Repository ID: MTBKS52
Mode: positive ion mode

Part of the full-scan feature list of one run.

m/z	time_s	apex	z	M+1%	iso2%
430.925	1060	1.3e2	-	-	-
158.970	1060	9.4e1	-	-	-
566.897	1061	6.4e1	-	-	-
592.581	1061	6.6e1	-	-	-
580.586	1061	6.1e1	-	-	-
634.640	1061	5.2e1	-	-	-
618.599	1062	6.1e1	-	-	-
664.682	1062	5.6e1	-	-	-
646.643	1062	4.8e1	-	-	-
636.647	1063	6.0e1	-	-	-
648.643	1063	6.0e1	-	-	-
576.552	1063	5.5e1	-	-	-
622.626	1064	6.6e1	-	-	-
566.575	1064	5.4e1	-	-	-
652.659	1064	5.0e1	-	-	-
624.643	1064	6.2e1	-	-	-
564.551	1064	5.8e1	-	-	-
568.582	1064	4.8e1	-	-	-
594.599	1065	7.0e1	1	62	-
632.608	1065	5.8e1	-	-	-
578.567	1065	5.6e1	-	-	-
338.357	1066	5.6e1	-	-	-
650.657	1066	5.6e1	-	-	-
562.544	1066	5.1e1	-	-	-
592.590	1066	6.2e1	-	-	-
630.595	1066	4.6e1	-	-	-
538.543	1067	5.5e1	-	-	-
579.567	1067	4.7e1	-	-	-
144.987	1068	3.3e2	-	-	-
103.961	1068	1.1e2	-	-	-
606.601	1068	6.5e1	-	-	-
486.833	1068	1.8e2	-	-	-
139.990	1069	6.0e2	-	-	-
100.512	1069	4.0e2	-	-	-
453.795	1069	3.9e2	-	-	-
145.960	1069	3.0e2	-	-	-
142.999	1069	2.1e2	-	-	-
445.807	1069	6.9e1	-	-	-
149.959	1069	3.5e2	-	-	-
151.957	1069	2.2e2	-	-	-
303.894	1069	1.6e2	-	-	-
421.808	1069	9.5e1	-	-	-
190.986	1069	9.2e1	-	-	-
306.901	1069	7.1e1	-	-	-
408.802	1069	4.8e1	-	-	-
111.021	1070	6.4e2	-	-	-
112.020	1070	3.2e2	-	-	-
184.992	1070	2.2e2	-	-	-
143.966	1070	2.0e2	-	-	-
243.894	1070	1.3e2	-	-	-
270.896	1070	1.2e2	-	-	-
420.799	1070	6.0e1	-	-	-
282.918	1070	1.1e2	-	-	-
165.991	1070	6.8e1	-	-	-
185.992	1071	7.0e1	-	-	-
241.891	1072	4.5e2	1	25	-
213.897	1073	9.2e1	-	-	-
239.898	1073	7.5e1	-	-	-
131.936	1073	1.1e2	-	-	-
299.907	1075	4.7e1	-	-	-
158.967	1075	2.9e2	-	-	-
112.965	1076	4.7e1	-	-	-
201.015	1076	1.1e2	-	-	-
275.900	1076	5.3e1	-	-	-
159.975	1077	7.6e1	-	-	-
169.986	1077	6.3e1	-	-	-
453.791	1077	6.1e1	-	-	-
171.999	1077	5.0e1	-	-	-
110.022	1078	2.2e2	-	-	-
182.989	1078	2.5e2	-	-	-
154.999	1078	2.4e2	-	-	-
130.972	1078	1.8e2	-	-	-
111.981	1078	1.2e2	-	-	-
114.972	1078	7.3e1	-	-	-
128.957	1079	1.7e2	-	-	-
287.901	1079	1.4e2	-	-	-
147.974	1079	7.4e1	-	-	-
142.968	1080	9.2e1	-	-	-
186.967	1080	9.2e1	-	-	-
259.897	1080	6.1e1	-	-	-
185.994	1080	5.4e1	-	-	-
113.965	1081	6.2e2	-	-	-
363.799	1081	8.1e1	-	-	-
141.960	1081	7.5e2	-	-	-
258.893	1081	1.8e2	-	-	-
408.799	1081	7.9e1	-	-	-
363.804	1081	7.7e1	-	-	-
246.869	1083	1.8e2	-	-	-
287.897	1083	1.4e2	-	-	-
287.901	1085	1.4e2	-	-	-
143.965	1085	4.7e1	-	-	-
246.870	1086	2.1e2	-	-	-
139.970	1087	8.2e1	-	-	-
111.975	1090	6.8e1	-	-	-
155.003	1092	1.0e2	-	-	-
128.957	1104	4.6e1	-	-	-
258.891	1108	5.6e1	-	-	-
142.969	1113	5.0e1	-	-	-
118.948	1119	5.6e1	-	-	-
158.969	1126	5.3e1	-	-	-
